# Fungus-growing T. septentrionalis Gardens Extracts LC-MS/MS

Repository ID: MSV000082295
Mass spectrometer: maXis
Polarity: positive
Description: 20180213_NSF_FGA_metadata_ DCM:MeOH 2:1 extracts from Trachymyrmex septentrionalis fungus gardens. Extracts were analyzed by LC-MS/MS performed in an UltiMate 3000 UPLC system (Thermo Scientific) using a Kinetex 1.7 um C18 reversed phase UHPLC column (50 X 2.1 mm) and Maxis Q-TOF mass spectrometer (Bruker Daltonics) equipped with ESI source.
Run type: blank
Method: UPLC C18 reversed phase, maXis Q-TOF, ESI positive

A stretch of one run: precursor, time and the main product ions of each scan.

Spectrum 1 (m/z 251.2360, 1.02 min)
251.2378 100
115.9586 64
119.0844 33
107.0725 23
191.0882 22
178.1822 20
111.0856 20
135.0789 19
108.9415 18
155.0825 18

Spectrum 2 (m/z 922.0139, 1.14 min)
922.0120 100
504.9441 12
407.0135 11
444.4762 11
695.0297 11
723.7982 10
678.8008 10
681.7951 10
303.1306 9
392.9544 9

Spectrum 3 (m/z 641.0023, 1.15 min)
602.0278 100
315.0243 74
462.9906 66
296.9104 63
548.0453 63
331.1405 61
603.0333 56
396.9394 54
565.8869 54
462.9258 48

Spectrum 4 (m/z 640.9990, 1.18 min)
602.0288 100
641.0059 95
462.9374 33
474.8423 32
356.8622 31
406.9422 31
469.6881 31
292.9506 29
366.9159 28
347.9881 27

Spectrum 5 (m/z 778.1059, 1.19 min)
157.0832 100
157.0618 24
493.0356 20
422.9566 19
394.8352 16
429.9810 16
568.7548 15
544.8461 15
489.1621 14
645.9968 14

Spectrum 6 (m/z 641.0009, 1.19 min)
368.8461 100
447.9839 95
350.9390 83
453.9258 80
471.0880 75
603.0410 73
527.9849 70
313.2129 67
446.9415 65
518.0122 64

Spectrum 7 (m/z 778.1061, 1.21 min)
157.0841 100
622.0165 16
643.9891 10
389.0769 9
476.6658 9
616.9905 9
558.7643 8
163.0261 8
480.0186 8
392.9204 8

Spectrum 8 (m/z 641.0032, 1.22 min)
602.0189 100
604.0281 39
359.0426 32
115.0001 29
603.0246 25
380.8993 25
618.0283 24
540.0095 22
244.1680 21
342.8838 18

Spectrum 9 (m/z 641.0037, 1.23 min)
602.0333 100
603.0269 34
582.0260 32
353.1063 21
314.8146 21
525.8605 21
473.9976 21
515.8177 21
444.9034 16
617.9769 16

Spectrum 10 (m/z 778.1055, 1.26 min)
157.0820 100
157.0439 12
145.0200 10
662.7272 9
457.0320 9
295.9449 8
551.9860 8
646.0072 8
649.8317 8
423.8643 8

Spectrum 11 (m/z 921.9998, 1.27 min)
564.7759 100
841.8790 92
505.2235 74
805.0272 72
771.7961 70
320.9383 65
422.9145 59
392.9467 56
712.7207 56
527.7192 55

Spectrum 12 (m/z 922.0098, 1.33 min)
922.0054 100
239.0905 20
302.0606 17
301.1472 15
591.8090 15
602.7932 15
304.9556 14
625.6943 14
390.8256 13
412.8589 11

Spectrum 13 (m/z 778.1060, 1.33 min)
157.0849 100
644.0129 19
158.0861 19
226.0829 16
444.1291 16
351.8619 15
157.0465 13
173.0191 13
187.0007 12
343.1758 11

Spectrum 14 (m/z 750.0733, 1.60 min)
129.0522 100
705.9835 15
644.0142 10
602.0071 6

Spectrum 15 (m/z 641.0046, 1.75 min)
602.0267 100
469.5371 21
412.9984 17
295.2071 17
399.0176 17
308.9553 12
484.9875 12
601.9738 12
602.0845 12
603.0311 12

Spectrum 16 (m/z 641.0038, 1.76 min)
602.0236 100
448.0159 23
517.9742 23
248.9986 23
228.9703 21
522.0662 19
168.0079 17
439.9975 17
631.0125 17
354.9613 16

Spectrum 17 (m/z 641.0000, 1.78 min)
602.0270 100
293.9835 26
603.0222 25
300.9941 23
455.9929 20
623.9811 18
603.1053 16
582.0255 16
392.0128 15
477.9862 14

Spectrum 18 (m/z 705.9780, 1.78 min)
705.9708 100
602.0181 58
644.0090 57
697.9509 21
407.7006 18
603.0278 17
371.9634 16
685.9707 16
603.0663 14
454.0427 14

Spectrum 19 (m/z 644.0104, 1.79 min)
644.0101 100
602.0228 71
604.0208 25
145.0208 20
278.9955 14
563.0180 14
266.9835 14
329.9439 14
164.9197 14
201.0593 14

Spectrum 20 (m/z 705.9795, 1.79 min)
705.9767 100
644.0026 70
602.0178 51
622.0182 49
406.8698 18
604.0466 15
599.7489 14
343.0086 14
547.6526 14
330.8479 13

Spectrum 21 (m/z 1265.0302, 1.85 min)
644.0125 100
645.0118 27
172.0424 18
588.9406 12
983.0798 9
1175.8771 9
864.5570 7
571.6839 5

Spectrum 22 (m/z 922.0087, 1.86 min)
922.0159 100
146.0201 15
333.0435 13
790.0215 12
304.9264 11
544.6360 9
303.1140 8
686.5839 8
392.9815 8
528.8179 8

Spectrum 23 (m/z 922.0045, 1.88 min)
922.0038 100
129.0539 24
644.0179 17
297.2396 17
300.9201 17
301.1379 14
302.1325 12
667.7903 12
270.9633 12
248.0295 11

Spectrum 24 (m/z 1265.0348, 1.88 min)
644.0116 100
645.0167 23
643.9249 17
468.9656 15
940.7321 12
834.8083 10
1033.2500 9
574.6984 8
812.9088 5

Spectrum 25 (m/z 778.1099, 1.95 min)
157.0850 100
158.0884 34
159.0880 19
370.9798 14
156.0689 14
154.9062 14
762.9562 14
173.0188 11
407.1545 11
679.9886 10

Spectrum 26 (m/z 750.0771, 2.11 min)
129.0525 100
705.9733 18
454.9303 13
296.9123 11
602.0203 10
478.9115 10
238.9466 10
643.9972 9
257.0593 9
689.0177 8

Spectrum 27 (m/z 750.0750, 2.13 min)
129.0514 100
705.9846 26
706.9922 15
602.0269 10
129.1065 8
623.0396 8
644.0123 7
603.0522 7
705.9165 6
331.0563 6

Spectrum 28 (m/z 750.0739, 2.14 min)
129.0513 100
644.0091 41
705.9802 16
685.9830 14
645.0107 13
602.0306 12
715.9597 12
281.0507 11
622.0393 11
677.9781 11

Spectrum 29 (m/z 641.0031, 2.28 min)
602.0248 100
641.0102 18
603.0292 13
339.9966 10
355.9578 10
427.9388 9
456.8291 9
496.9769 9
479.1263 8
540.0052 8

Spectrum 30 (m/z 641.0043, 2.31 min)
602.0209 100
393.9644 10
456.9971 10
467.5588 9
581.9388 8
330.9962 8
581.9963 7
517.9914 7
435.9953 6
240.9241 6

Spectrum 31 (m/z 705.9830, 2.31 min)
602.0240 100
705.9760 67
622.0281 31
644.0165 27
686.9824 14
685.8846 14
659.9730 14
644.9952 13
368.8789 12
304.8914 12

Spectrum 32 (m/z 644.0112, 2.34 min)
602.0266 100
644.0205 34
538.0160 16
381.9497 14
456.9844 12
521.0047 12
289.9348 10
186.9508 10
256.9147 10
270.9814 10

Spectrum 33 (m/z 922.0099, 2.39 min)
922.0101 100
301.1420 23
586.1013 13
260.7945 12
349.0787 12
266.0661 12
301.0648 11
438.8190 11
695.9492 11
644.0177 11

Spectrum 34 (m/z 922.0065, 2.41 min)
922.0082 100
301.9557 19
791.1291 14
631.7051 13
677.9831 13
629.0959 12
813.9996 12
735.3747 11
305.1394 10
302.1468 9

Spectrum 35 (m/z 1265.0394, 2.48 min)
644.0127 100
302.9789 12
269.1766 12
928.5867 12
826.6846 10
643.9136 10
1018.0430 9
543.0450 9
450.8552 8
646.0329 8

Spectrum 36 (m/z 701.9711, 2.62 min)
644.0163 100
493.9496 22
455.0474 18
265.0259 16
281.8203 16
221.0969 16
659.9457 16
602.0241 15
364.8637 14
538.9105 14

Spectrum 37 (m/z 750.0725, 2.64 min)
129.0497 100
705.9761 28
695.9510 17
602.0137 11
421.5072 11
100.9756 10
131.1386 10
622.0258 9
533.2308 9
130.1570 8

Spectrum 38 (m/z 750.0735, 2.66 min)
129.0513 100
705.9818 23
130.0535 14
602.0404 9
130.0276 7
602.0030 7
272.8764 6
180.9975 6
420.4921 6
464.9128 6

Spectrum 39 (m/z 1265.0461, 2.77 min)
644.0121 100
645.0184 22
129.0505 17
556.7567 16
1017.7573 14
1146.3229 13
893.8159 12
452.8692 11
661.5208 11
582.6988 11

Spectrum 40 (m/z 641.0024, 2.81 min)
602.0233 100
603.0285 18
641.0051 15
449.1194 7
392.0009 7
541.0118 6
507.7841 6
211.0664 6
364.9202 6
536.5076 6

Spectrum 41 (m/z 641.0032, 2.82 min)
602.0218 100
641.0058 30
290.9786 16
518.0001 14
611.2341 10
338.9983 9
327.8454 8
295.1843 8
547.2599 8
290.0081 7

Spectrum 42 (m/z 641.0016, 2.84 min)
602.0241 100
640.9985 33
346.1571 11
602.3573 10
361.9021 10
330.9941 8
534.9449 8
478.0015 7
520.0623 7
243.0350 7

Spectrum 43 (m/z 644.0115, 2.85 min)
602.0193 100
644.0080 93
639.9775 26
562.0323 25
641.0102 19
601.9440 17
603.0148 17
310.0037 17
135.0067 16
637.9611 16

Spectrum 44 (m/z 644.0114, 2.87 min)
602.0236 100
644.0081 87
603.0187 25
617.9799 19
637.9904 17
478.9724 15
300.9791 15
619.9704 15
216.9259 14
394.0107 13

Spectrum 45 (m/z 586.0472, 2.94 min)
558.0124 100
455.9717 22
476.0120 19
189.0995 18
163.0805 17
267.0123 17
125.9949 16
365.9573 10
245.1232 10
457.0008 10

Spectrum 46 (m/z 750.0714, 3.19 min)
129.0525 100
705.9808 34
644.0082 16
295.1019 13
630.7761 13
544.8126 13
336.1546 12
602.0211 11
518.8575 11
469.2032 11

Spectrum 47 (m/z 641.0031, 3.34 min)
602.0260 100
641.0008 20
603.0335 19
518.0084 11
601.9547 11
582.0070 11
540.0059 10
462.8181 9
602.1542 9
521.9986 9

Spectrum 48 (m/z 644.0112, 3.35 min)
644.0073 100
602.0168 73
603.0269 28
455.9838 26
542.0078 25
538.0074 20
619.9519 19
639.9864 16
215.9987 16
518.0073 16

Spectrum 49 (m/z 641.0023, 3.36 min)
602.0250 100
641.0064 19
100.0216 14
603.0141 14
540.0193 13
582.0004 11
416.9478 11
222.9815 9
186.0243 9
125.9923 9

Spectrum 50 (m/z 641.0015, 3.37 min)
602.0198 100
641.0073 40
603.0322 24
601.9453 20
309.9786 20
214.1574 19
540.0195 16
418.8431 15
486.1202 14
194.0537 14

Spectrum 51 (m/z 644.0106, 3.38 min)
602.0196 100
644.0118 66
582.0164 27
640.9730 18
541.9881 13
640.0100 13
597.9739 13
198.9390 12
562.0043 12
552.0141 11

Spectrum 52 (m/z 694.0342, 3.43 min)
622.0319 100
102.0558 24
260.9436 23
145.0210 21
381.9926 19
475.9946 19
272.1053 19
163.0350 16
333.9470 16
585.1907 16

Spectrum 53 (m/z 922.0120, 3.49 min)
922.0088 100
196.8642 20
299.1330 17
302.1401 15
771.3895 15
541.4671 14
451.2032 14
649.8539 13
560.9540 12
455.9632 12

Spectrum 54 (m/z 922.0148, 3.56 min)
922.0183 100
864.8144 19
633.8611 16
842.1464 15
129.0504 14
841.9223 14
302.0539 14
555.2457 14
558.9243 14
593.1367 14

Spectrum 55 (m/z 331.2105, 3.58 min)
331.2084 100
284.2992 32
122.0163 20
240.1213 18
199.9241 17
141.0735 15
188.9657 14
201.0365 14
287.1965 13
255.1783 13

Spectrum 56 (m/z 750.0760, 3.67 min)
129.0504 100
705.9840 34
602.0159 29
203.0293 19
476.5596 19
713.9589 17
316.9193 16
130.0573 14
257.0781 14
491.7306 13

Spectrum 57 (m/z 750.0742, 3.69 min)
129.0523 100
473.9079 22
711.9301 21
420.4895 18
130.0614 16
705.9834 16
713.9724 15
257.0669 15
348.0094 14
492.9081 14

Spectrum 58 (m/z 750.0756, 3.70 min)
129.0514 100
705.9886 16
706.9765 14
602.0214 11
439.0291 10
522.8993 10
212.9221 10
129.0817 10
236.9251 9
540.0098 9

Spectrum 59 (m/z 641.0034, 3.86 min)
602.0227 100
641.0032 23
603.0198 21
582.0174 19
425.1978 14
601.9670 13
268.9749 11
517.9910 11
578.9678 11
141.0018 10

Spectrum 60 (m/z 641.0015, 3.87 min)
602.0222 100
603.0186 24
640.9943 13
288.1165 9
518.0018 9
582.0383 9
582.0722 9
222.9060 9
290.9815 9
332.9924 8
